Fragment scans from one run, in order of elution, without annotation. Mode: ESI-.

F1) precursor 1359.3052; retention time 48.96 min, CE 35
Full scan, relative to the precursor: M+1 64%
- 635.266 : 100.00
- 636.130 : 50.10
- 1321.810 : 6.44
- 1315.617 : 5.98
- 503.252 : 4.43
- 679.664 : 4.25
- 594.034 : 4.05
- 637.080 : 3.61
- 678.510 : 3.48

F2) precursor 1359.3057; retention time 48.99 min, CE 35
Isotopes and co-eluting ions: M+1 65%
- 635.145 : 100.00
- 636.225 : 90.72
- 679.872 : 7.82
- 678.762 : 7.20
- 1315.313 : 5.27
- 1271.673 : 3.95
- 593.320 : 3.68

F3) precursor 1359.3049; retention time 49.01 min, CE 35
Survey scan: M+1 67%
- 1315.119 : 100.00
- 635.212 : 15.09

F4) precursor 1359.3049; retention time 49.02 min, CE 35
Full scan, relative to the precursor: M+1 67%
- 635.193 : 100.00
- 636.206 : 95.31
- 678.654 : 7.12
- 1271.602 : 5.98
- 679.822 : 4.39
- 1315.537 : 4.03
- 593.234 : 3.21

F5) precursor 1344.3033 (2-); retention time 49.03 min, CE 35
- 1346.019 : 100.00

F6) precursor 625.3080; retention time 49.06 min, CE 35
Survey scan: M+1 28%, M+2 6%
- 449.360 : 100.00
- 607.372 : 9.96
- 563.384 : 8.84

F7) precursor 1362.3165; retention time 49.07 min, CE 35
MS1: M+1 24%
- 1344.128 : 100.00
- 938.357 : 74.85

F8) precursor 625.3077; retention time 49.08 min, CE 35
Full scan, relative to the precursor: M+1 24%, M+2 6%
- 449.319 : 100.00
- 563.296 : 9.77
- 607.362 : 8.68
- 431.316 : 3.08
- 581.393 : 3.02

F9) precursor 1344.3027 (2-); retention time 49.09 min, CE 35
- 1242.308 : 100.00

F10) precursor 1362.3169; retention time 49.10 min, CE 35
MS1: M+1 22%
- 1089.616 : 100.00
- 989.174 : 12.85

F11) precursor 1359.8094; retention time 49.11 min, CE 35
- 635.070 : 100.00
- 678.812 : 14.61

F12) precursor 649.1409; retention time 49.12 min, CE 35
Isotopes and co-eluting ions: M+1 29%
- 631.164 : 100.00
- 472.371 : 72.85
- 473.311 : 61.77
- 299.129 : 48.24
- 519.193 : 36.62
- 607.176 : 26.22
- 589.042 : 22.34
- 587.240 : 19.38
- 567.863 : 18.58
- 284.103 : 16.43

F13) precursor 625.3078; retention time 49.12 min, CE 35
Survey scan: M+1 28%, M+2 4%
- 449.331 : 100.00
- 607.312 : 11.05
- 563.345 : 10.55
- 431.305 : 3.29

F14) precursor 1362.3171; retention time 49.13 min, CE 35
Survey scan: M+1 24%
- 1330.134 : 100.00
- 1169.338 : 93.55
- 1277.682 : 56.30

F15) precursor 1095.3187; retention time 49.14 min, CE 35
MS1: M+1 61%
- 919.599 : 100.00
- 1077.480 : 58.01
- 787.538 : 17.69

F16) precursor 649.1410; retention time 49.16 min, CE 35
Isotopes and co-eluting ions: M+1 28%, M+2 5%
- 473.277 : 100.00
- 631.940 : 52.44
- 607.318 : 47.19
- 589.367 : 42.38
- 299.115 : 42.21
- 631.041 : 41.28
- 630.239 : 35.45
- 484.278 : 35.33
- 605.509 : 28.47
- 284.129 : 28.00

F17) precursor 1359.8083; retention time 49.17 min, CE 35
- 635.119 : 100.00
- 678.817 : 26.05
- 592.844 : 3.88

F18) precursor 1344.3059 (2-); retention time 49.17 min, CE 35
- 1105.284 : 100.00

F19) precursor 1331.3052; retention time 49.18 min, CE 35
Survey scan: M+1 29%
- 1311.918 : 100.00
- 995.299 : 78.37
- 580.426 : 27.83

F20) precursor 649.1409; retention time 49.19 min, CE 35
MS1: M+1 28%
- 607.223 : 100.00
- 473.146 : 51.76
- 299.289 : 49.73
- 630.481 : 41.75
- 631.458 : 35.52
- 589.191 : 35.47
- 519.160 : 28.08
- 587.617 : 23.45
- 283.936 : 20.61
- 604.107 : 20.15

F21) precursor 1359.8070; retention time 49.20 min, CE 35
- 635.143 : 100.00
- 678.837 : 36.16

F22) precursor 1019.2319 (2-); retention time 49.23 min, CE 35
- 976.945 : 100.00
- 621.376 : 83.89
- 959.327 : 74.80
- 885.840 : 67.87
- 1001.990 : 56.05
- 775.545 : 51.90
- 957.616 : 48.02

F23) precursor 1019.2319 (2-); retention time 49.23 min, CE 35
- 437.396 : 100.00

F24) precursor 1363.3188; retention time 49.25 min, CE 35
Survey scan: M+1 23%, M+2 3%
- 637.338 : 100.00
- 1131.780 : 96.34
- 907.193 : 65.04
- 580.201 : 25.66

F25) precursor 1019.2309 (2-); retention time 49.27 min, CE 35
- 588.698 : 100.00

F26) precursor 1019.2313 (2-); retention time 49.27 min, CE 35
- 989.137 : 100.00
- 361.302 : 91.80
- 559.154 : 13.49

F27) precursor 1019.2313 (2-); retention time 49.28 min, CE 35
- 843.723 : 100.00

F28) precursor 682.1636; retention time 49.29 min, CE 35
- 638.218 : 100.00
- 637.537 : 31.54
- 505.279 : 12.54
- 649.494 : 5.85
- 663.586 : 5.03
- 601.701 : 4.65
- 664.543 : 4.18
- 519.652 : 4.15
- 506.169 : 3.29
- 646.565 : 3.16

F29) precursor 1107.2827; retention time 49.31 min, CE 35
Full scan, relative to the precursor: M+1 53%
- 643.485 : 100.00
- 1087.854 : 88.57
- 1066.958 : 75.59

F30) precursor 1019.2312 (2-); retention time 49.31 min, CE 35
- 958.410 : 100.00
- 693.529 : 41.33

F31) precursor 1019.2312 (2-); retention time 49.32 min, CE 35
- 975.411 : 100.00

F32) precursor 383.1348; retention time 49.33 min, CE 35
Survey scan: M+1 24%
- 179.107 : 100.00
- 164.083 : 21.77

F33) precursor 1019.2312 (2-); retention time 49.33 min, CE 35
- 843.352 : 100.00
- 857.546 : 25.88

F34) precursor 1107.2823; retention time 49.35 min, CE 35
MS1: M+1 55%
- 1087.147 : 100.00
- 876.099 : 66.11
- 1071.665 : 53.17
- 828.967 : 25.24
- 930.567 : 23.90

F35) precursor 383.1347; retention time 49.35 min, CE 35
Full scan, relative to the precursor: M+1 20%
- 179.066 : 100.00
- 163.994 : 24.63

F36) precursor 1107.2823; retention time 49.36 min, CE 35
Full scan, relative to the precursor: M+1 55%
- 1088.141 : 100.00
- 1033.404 : 25.20

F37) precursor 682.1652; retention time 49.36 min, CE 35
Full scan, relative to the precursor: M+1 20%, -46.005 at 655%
- 638.300 : 100.00
- 637.181 : 43.99
- 636.314 : 6.84
- 663.472 : 3.23
- 505.284 : 3.12

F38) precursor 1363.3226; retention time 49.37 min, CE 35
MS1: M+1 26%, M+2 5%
- 636.281 : 100.00
- 635.227 : 62.70
- 637.521 : 48.58
- 1001.885 : 48.24
- 681.402 : 30.40

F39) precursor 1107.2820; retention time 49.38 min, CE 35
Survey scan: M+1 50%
- 1087.153 : 100.00
- 930.432 : 50.88
- 457.274 : 26.54
- 745.333 : 26.54

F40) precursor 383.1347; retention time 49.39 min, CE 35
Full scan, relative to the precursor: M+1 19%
- 179.003 : 100.00
- 163.994 : 26.88

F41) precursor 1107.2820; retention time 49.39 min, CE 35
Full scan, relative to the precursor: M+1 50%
- 931.370 : 100.00
- 1028.677 : 90.62
- 913.447 : 50.54

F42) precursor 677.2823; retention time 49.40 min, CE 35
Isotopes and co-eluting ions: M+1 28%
- 645.320 : 100.00
- 617.227 : 74.61
- 659.254 : 24.68
- 585.335 : 16.78
- 627.305 : 14.58
- 520.150 : 5.95

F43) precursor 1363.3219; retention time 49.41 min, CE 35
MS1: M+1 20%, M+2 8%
- 638.025 : 100.00
- 636.245 : 83.30
- 908.267 : 54.49
- 1343.458 : 43.55
- 681.929 : 42.21
- 725.174 : 35.89
- 635.384 : 26.07
- 678.427 : 23.55
- 680.218 : 20.28
- 679.060 : 16.17

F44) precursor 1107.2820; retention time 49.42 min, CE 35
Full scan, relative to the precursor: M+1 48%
- 449.413 : 100.00
- 998.599 : 77.78

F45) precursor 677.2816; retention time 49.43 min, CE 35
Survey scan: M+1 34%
- 645.203 : 100.00
- 617.232 : 67.33
- 659.267 : 22.19
- 585.341 : 18.26
- 627.206 : 15.48
- 520.296 : 6.49
- 541.428 : 3.16

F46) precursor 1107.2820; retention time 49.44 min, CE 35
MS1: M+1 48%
- 1091.469 : 100.00
- 967.076 : 52.73

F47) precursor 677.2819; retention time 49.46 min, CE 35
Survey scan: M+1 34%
- 645.192 : 100.00
- 617.263 : 67.72
- 659.234 : 22.30
- 585.326 : 19.78
- 627.321 : 12.72
- 520.235 : 7.73

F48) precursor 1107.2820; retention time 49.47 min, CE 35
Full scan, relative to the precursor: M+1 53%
- 546.231 : 100.00
- 753.640 : 82.37
- 933.673 : 55.57
- 503.254 : 52.25
- 633.733 : 36.52

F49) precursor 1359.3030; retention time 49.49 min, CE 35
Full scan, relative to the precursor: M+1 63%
- 1014.897 : 100.00
- 635.261 : 36.84

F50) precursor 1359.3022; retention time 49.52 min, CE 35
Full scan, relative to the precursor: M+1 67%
- 906.327 : 100.00

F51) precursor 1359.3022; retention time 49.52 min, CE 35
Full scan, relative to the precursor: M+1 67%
- 635.224 : 100.00
- 678.646 : 26.49
- 679.261 : 14.33
- 593.255 : 6.65

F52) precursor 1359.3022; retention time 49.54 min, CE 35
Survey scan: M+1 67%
- 635.127 : 100.00
- 636.085 : 93.46
- 679.823 : 24.85
- 678.895 : 24.51
- 593.109 : 9.81
- 576.118 : 7.46
- 575.126 : 6.94
- 594.257 : 6.70
- 678.205 : 3.68

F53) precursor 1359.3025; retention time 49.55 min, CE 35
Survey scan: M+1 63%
- 1314.061 : 100.00

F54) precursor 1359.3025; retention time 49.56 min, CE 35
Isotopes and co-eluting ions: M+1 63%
- 635.109 : 100.00
- 678.809 : 29.52
- 575.204 : 12.15
- 593.032 : 5.12

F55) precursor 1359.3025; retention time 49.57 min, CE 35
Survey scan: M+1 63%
- 635.107 : 100.00
- 636.159 : 82.42
- 679.870 : 19.59
- 678.738 : 17.99
- 593.160 : 10.94
- 575.157 : 10.33
- 594.273 : 8.72
- 576.283 : 8.23

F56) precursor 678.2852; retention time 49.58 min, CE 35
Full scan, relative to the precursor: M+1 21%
- 646.270 : 100.00
- 618.380 : 64.36
- 645.503 : 35.01
- 617.399 : 24.49
- 660.223 : 20.42
- 628.285 : 16.87
- 586.417 : 16.65
- 659.390 : 8.65
- 585.568 : 7.55
- 521.164 : 7.24

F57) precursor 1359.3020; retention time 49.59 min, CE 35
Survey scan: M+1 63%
- 635.111 : 100.00
- 678.990 : 17.10
- 575.103 : 14.89
- 593.352 : 6.31
- 677.876 : 3.26
- 1090.574 : 3.18

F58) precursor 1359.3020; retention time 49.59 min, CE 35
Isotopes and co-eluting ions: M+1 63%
- 635.104 : 100.00
- 636.180 : 92.29
- 679.940 : 16.93
- 678.736 : 16.65
- 575.165 : 13.05
- 594.217 : 10.72
- 593.174 : 10.72
- 576.175 : 9.74

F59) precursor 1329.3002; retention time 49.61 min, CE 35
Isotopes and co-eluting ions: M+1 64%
- 677.216 : 100.00
- 678.177 : 79.20
- 605.266 : 47.95
- 646.343 : 37.06
- 617.085 : 32.69
- 618.258 : 17.25
- 585.317 : 15.71
- 635.188 : 14.58
- 606.166 : 14.18
- 645.324 : 13.84

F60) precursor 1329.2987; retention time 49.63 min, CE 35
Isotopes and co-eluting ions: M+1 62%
- 677.262 : 100.00
- 678.278 : 84.42
- 605.090 : 28.27
- 586.478 : 27.10
- 646.317 : 18.52
- 606.327 : 16.86
- 628.241 : 15.27
- 1211.993 : 12.37
- 584.872 : 12.37
- 1268.337 : 11.90

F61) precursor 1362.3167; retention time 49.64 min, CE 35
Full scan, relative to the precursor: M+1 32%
- 635.178 : 100.00
- 636.198 : 92.43
- 637.317 : 88.18
- 680.746 : 25.10
- 679.472 : 15.83
- 576.343 : 9.22
- 593.160 : 8.37
- 1316.260 : 6.24
- 594.032 : 5.26
- 678.678 : 5.24

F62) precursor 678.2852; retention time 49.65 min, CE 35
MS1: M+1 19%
- 646.326 : 100.00
- 618.279 : 67.77
- 660.383 : 29.47
- 628.049 : 26.56
- 645.653 : 25.51
- 617.507 : 18.27
- 586.410 : 16.30
- 585.794 : 6.17
- 521.260 : 3.91
- 462.458 : 3.78

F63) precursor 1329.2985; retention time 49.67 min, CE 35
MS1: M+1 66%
- 678.210 : 100.00
- 677.286 : 91.41
- 645.297 : 28.17
- 1296.135 : 27.78
- 606.059 : 25.17
- 521.053 : 18.49
- 605.169 : 18.27
- 617.091 : 12.06
- 541.504 : 11.43
- 565.101 : 10.99

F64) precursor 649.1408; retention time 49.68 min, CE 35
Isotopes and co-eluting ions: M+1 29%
- 606.313 : 100.00
- 590.275 : 80.47
- 608.124 : 46.39
- 632.354 : 35.69
- 473.236 : 15.91
- 614.383 : 13.48
- 588.540 : 11.06
- 605.489 : 9.94
- 631.304 : 9.25
- 596.244 : 8.55

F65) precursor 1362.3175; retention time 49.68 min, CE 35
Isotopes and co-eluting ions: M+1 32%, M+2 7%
- 1329.596 : 100.00

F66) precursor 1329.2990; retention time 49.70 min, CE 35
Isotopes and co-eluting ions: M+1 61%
- 635.093 : 100.00
- 678.775 : 95.75
- 605.239 : 54.49
- 677.516 : 29.57
- 445.185 : 16.97
- 680.215 : 14.00
- 1076.217 : 13.98
- 1110.264 : 8.80
- 606.342 : 7.24
- 732.626 : 7.21

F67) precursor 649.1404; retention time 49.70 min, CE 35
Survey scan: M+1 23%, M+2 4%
- 631.338 : 100.00
- 590.347 : 31.45
- 473.407 : 30.35
- 605.523 : 23.62
- 632.308 : 21.69
- 589.468 : 19.46
- 606.256 : 16.17
- 608.391 : 15.52
- 300.231 : 14.56
- 487.060 : 12.12

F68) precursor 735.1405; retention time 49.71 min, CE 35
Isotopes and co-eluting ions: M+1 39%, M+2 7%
- 647.106 : 100.00

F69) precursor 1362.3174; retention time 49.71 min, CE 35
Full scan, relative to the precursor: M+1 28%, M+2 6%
- 1267.443 : 100.00
- 639.644 : 68.36
- 624.960 : 67.82
- 1342.625 : 66.11
- 675.629 : 51.17
- 1362.310 : 49.95
- 1344.844 : 42.31

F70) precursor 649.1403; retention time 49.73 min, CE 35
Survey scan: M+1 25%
- 589.252 : 100.00
- 607.287 : 50.98
- 588.142 : 39.40
- 587.255 : 17.02
- 606.104 : 13.26
- 631.215 : 7.91
- 605.100 : 4.55
- 473.384 : 3.95

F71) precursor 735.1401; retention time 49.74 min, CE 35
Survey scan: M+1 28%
- 647.126 : 100.00

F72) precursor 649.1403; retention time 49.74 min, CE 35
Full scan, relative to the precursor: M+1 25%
- 590.196 : 100.00
- 608.273 : 57.23
- 589.263 : 20.13
- 632.157 : 17.77
- 588.309 : 15.75
- 607.045 : 12.10
- 474.320 : 11.02
- 606.247 : 9.83
- 614.167 : 4.47
- 605.522 : 4.38

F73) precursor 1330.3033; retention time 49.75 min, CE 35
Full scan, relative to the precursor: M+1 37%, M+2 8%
- 635.043 : 100.00
- 678.670 : 64.36
- 605.045 : 27.83
- 1284.191 : 16.93
- 563.240 : 14.16
- 679.424 : 10.91
- 1240.720 : 10.39
- 677.399 : 9.88
- 645.123 : 9.78
- 1288.602 : 8.98

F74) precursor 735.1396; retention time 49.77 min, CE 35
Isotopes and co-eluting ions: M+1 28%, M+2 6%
- 647.140 : 100.00

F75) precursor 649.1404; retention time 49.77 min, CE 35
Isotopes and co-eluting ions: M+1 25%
- 589.280 : 100.00
- 607.243 : 45.58
- 588.152 : 27.73
- 473.110 : 12.84
- 606.210 : 10.84
- 587.237 : 9.95
- 605.325 : 6.42
- 631.364 : 4.30

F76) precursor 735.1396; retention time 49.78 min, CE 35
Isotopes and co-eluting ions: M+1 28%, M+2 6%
- 648.123 : 100.00
- 591.077 : 8.80
- 560.099 : 8.06
- 615.152 : 4.12
- 717.172 : 4.01
- 633.303 : 3.32
- 641.983 : 3.05

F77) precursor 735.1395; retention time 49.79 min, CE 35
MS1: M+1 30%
- 648.168 : 100.00
- 647.239 : 11.09

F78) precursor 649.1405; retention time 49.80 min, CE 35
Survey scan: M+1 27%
- 589.165 : 100.00
- 607.061 : 58.59
- 588.223 : 20.63
- 587.257 : 8.31
- 605.561 : 3.88

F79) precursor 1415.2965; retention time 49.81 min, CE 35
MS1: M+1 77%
- 1371.032 : 100.00
- 1396.197 : 46.31
- 644.999 : 38.72

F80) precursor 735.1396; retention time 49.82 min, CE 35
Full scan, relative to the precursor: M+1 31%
- 647.133 : 100.00

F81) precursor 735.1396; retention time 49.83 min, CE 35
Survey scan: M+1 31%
- 649.211 : 100.00
- 648.334 : 15.21
- 647.168 : 9.48

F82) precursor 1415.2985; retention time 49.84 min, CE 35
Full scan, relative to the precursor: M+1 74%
- 678.901 : 100.00
- 647.923 : 70.02
- 787.245 : 53.22
- 647.144 : 40.11
- 1371.457 : 37.96
- 923.884 : 19.31
- 588.099 : 13.01

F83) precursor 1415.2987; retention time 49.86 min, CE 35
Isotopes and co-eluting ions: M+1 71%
- 1006.064 : 100.00
- 647.260 : 51.71
- 981.754 : 41.77
- 1046.452 : 41.26
- 980.164 : 34.62

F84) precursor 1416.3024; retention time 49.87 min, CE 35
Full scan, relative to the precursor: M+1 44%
- 679.522 : 100.00
- 1372.525 : 80.08
- 1380.755 : 73.54

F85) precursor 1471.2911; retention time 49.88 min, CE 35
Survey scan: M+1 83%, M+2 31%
- 748.280 : 100.00
- 1297.868 : 83.98
- 876.085 : 74.51
- 1451.934 : 60.01
- 647.322 : 54.59
- 1426.267 : 50.63
- 1384.019 : 50.59
- 1338.756 : 41.19
- 704.297 : 37.08

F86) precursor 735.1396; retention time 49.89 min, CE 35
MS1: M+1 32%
- 649.237 : 100.00
- 648.318 : 17.75
- 647.385 : 15.44
- 692.811 : 3.21

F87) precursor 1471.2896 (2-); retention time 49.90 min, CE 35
- 1421.599 : 100.00
- 699.507 : 37.65
- 1368.155 : 19.18

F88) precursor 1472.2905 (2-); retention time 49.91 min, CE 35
- 647.183 : 100.00
- 734.943 : 52.93
- 587.165 : 46.09
- 605.167 : 20.53
- 487.043 : 9.12
- 1384.187 : 8.53
- 690.127 : 7.19
- 733.317 : 5.94
- 1426.259 : 5.43

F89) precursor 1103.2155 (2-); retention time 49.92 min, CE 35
- 1059.473 : 100.00
- 879.096 : 69.63
- 927.703 : 62.79
- 1085.064 : 54.93
- 449.258 : 46.48
- 614.998 : 44.19
- 1025.734 : 43.95
- 779.439 : 43.70
- 1002.371 : 40.65
- 697.216 : 37.65

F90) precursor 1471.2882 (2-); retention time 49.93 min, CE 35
- 1292.631 : 100.00
- 1033.264 : 92.48
- 1452.847 : 62.60
- 1442.614 : 59.52
- 586.773 : 50.73

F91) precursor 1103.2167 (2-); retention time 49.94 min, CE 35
- 927.612 : 100.00
- 833.183 : 93.80
- 1085.759 : 93.51
- 941.623 : 86.57
- 710.827 : 82.86
- 1067.516 : 72.85
- 417.056 : 66.80
- 906.972 : 50.49
- 465.526 : 48.54
- 940.699 : 42.36

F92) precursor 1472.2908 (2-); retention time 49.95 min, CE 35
- 647.214 : 100.00
- 587.145 : 39.87
- 734.825 : 28.54
- 605.105 : 12.28
- 545.214 : 10.41
- 1426.734 : 4.15

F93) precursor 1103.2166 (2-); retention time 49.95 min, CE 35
- 893.382 : 100.00
- 760.714 : 75.83
- 564.360 : 66.16
- 1084.963 : 62.55
- 1042.153 : 46.02
- 974.271 : 40.23
- 576.943 : 38.87
- 1085.627 : 37.84
- 702.313 : 34.69
- 812.147 : 28.25

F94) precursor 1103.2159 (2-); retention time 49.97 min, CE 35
- 1045.866 : 100.00
- 605.295 : 93.99
- 1059.477 : 81.74
- 935.211 : 56.64
- 927.479 : 43.21
- 745.402 : 38.09
- 1086.366 : 36.45
- 956.108 : 31.54
- 1085.670 : 30.42
- 946.247 : 25.46

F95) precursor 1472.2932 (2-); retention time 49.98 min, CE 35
- 647.169 : 100.00
- 587.203 : 57.47
- 734.970 : 39.14
- 605.147 : 19.98
- 545.238 : 4.93
- 1427.018 : 3.87
- 1426.025 : 3.58

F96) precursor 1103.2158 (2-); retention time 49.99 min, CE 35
- 985.321 : 100.00
- 1058.539 : 99.80
- 1084.155 : 95.56
- 927.234 : 68.80
- 981.203 : 68.26
- 703.338 : 67.14
- 1072.534 : 66.50
- 583.175 : 55.81
- 922.300 : 51.51
- 547.396 : 46.58

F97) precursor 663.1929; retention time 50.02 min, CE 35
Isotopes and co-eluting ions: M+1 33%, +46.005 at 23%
- 619.150 : 100.00
- 645.105 : 36.01
- 545.228 : 18.77
- 563.263 : 6.02
- 605.039 : 4.82

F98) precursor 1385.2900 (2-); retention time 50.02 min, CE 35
- 1087.031 : 100.00
- 1366.329 : 67.29
- 1340.452 : 27.25

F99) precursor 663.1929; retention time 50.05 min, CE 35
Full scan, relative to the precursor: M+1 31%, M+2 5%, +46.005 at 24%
- 619.158 : 100.00
- 645.126 : 37.06
- 545.233 : 20.63
- 563.214 : 5.77
- 605.178 : 3.98

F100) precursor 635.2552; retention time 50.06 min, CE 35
- 299.147 : 100.00
- 491.218 : 49.12
- 575.128 : 31.86
- 593.200 : 28.76
- 533.294 : 27.47
- 284.141 : 20.14
- 573.387 : 6.20
- 473.074 : 4.56
- 341.021 : 4.35

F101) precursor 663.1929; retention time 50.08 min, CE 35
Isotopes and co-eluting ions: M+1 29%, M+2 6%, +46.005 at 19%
- 619.168 : 100.00
- 645.205 : 34.06
- 545.153 : 16.72
- 563.213 : 6.09

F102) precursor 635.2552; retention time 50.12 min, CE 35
- 299.113 : 100.00
- 491.289 : 58.54
- 533.248 : 33.84
- 575.255 : 32.59
- 593.189 : 30.25
- 284.058 : 21.72
- 573.334 : 6.61
- 341.124 : 4.08
- 473.207 : 3.98
- 503.078 : 3.93

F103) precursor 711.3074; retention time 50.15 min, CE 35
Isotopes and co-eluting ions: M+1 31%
- 667.314 : 100.00
- 535.404 : 14.61
- 650.362 : 9.32
- 651.367 : 6.20
- 668.170 : 4.63
- 534.498 : 4.27
- 669.232 : 3.42
- 692.841 : 3.10

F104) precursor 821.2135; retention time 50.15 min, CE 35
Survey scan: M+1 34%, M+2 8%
- 777.247 : 100.00

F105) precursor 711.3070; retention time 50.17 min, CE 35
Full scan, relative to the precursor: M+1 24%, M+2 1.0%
- 667.337 : 100.00

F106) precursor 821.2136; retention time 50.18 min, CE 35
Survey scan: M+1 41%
- 777.205 : 100.00

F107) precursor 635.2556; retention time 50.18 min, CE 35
- 299.087 : 100.00
- 491.212 : 39.06
- 593.160 : 29.91
- 575.103 : 26.42
- 533.264 : 26.37
- 284.068 : 21.89
- 573.333 : 6.20
- 473.071 : 4.88
- 341.019 : 3.81

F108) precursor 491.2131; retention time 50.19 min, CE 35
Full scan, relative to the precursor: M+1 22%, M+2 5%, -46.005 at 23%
- 287.067 : 100.00
- 431.270 : 80.13
- 449.438 : 79.10
- 473.318 : 56.40
- 445.366 : 21.95
- 286.033 : 11.86
- 472.700 : 11.24
- 373.369 : 10.33
- 175.021 : 9.85
- 429.345 : 9.19

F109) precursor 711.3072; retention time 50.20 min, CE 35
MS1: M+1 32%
- 667.315 : 100.00
- 535.385 : 4.06

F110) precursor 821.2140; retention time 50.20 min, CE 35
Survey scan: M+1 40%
- 777.160 : 100.00

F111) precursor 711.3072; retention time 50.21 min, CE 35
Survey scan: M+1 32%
- 651.352 : 100.00
- 667.693 : 50.39
- 535.370 : 36.08
- 669.437 : 31.13
- 536.435 : 28.64
- 694.273 : 27.17
- 382.285 : 25.73
- 399.842 : 20.53
- 689.556 : 16.17
- 610.795 : 12.38

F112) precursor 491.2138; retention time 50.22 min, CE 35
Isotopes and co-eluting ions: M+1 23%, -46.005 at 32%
- 445.327 : 100.00
- 287.189 : 24.04
- 449.450 : 21.57
- 431.295 : 21.17
- 473.337 : 12.37
- 286.293 : 5.92
- 174.992 : 4.51

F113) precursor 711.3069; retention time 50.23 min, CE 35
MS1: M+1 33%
- 536.273 : 100.00
- 668.450 : 65.48
- 535.253 : 46.19
- 625.884 : 28.34
- 669.401 : 27.86
- 694.250 : 27.25
- 650.237 : 21.90
- 660.544 : 19.31
- 651.847 : 17.32
- 530.087 : 16.47

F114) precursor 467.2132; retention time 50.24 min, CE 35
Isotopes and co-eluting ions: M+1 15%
- 449.292 : 100.00
- 291.210 : 96.88
- 407.137 : 79.25
- 421.290 : 45.34
- 405.308 : 34.52
- 175.018 : 32.54
- 160.882 : 20.92
- 156.970 : 19.40
- 423.304 : 14.26
- 349.092 : 13.10

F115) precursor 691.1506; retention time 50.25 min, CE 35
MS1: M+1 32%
- 590.308 : 100.00
- 589.330 : 19.43
- 647.219 : 18.36
- 563.223 : 9.03
- 545.318 : 6.61
- 646.281 : 4.85
- 673.352 : 4.82
- 648.276 : 4.30
- 630.394 : 3.65
- 659.211 : 3.05

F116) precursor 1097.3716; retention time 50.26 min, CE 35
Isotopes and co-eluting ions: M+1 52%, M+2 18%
- 921.302 : 100.00
- 1053.352 : 24.74
- 1079.404 : 15.78
- 679.702 : 9.04
- 509.391 : 8.06
- 587.445 : 7.00
- 588.269 : 6.47
- 717.120 : 5.21
- 605.258 : 5.10
- 933.048 : 3.96

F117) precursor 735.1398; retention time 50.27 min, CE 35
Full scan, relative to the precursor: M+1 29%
- 647.148 : 100.00
- 691.053 : 3.66

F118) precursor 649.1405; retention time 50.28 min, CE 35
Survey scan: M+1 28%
- 608.371 : 100.00
- 473.293 : 85.30
- 590.317 : 60.40
- 631.366 : 34.86
- 487.333 : 20.47
- 589.127 : 17.32
- 606.470 : 16.21
- 491.463 : 13.78
- 474.201 : 13.07
- 632.464 : 10.96

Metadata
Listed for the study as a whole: Petroselinum crispum, blank sample
Instrument: LTQ-FT (Thermo Fisher Scientific)
Run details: tissue: shoot; organism: Petroselinum crispum; treatment: greenhouse grown
Study: LC-MS analysis of parsley
Accession: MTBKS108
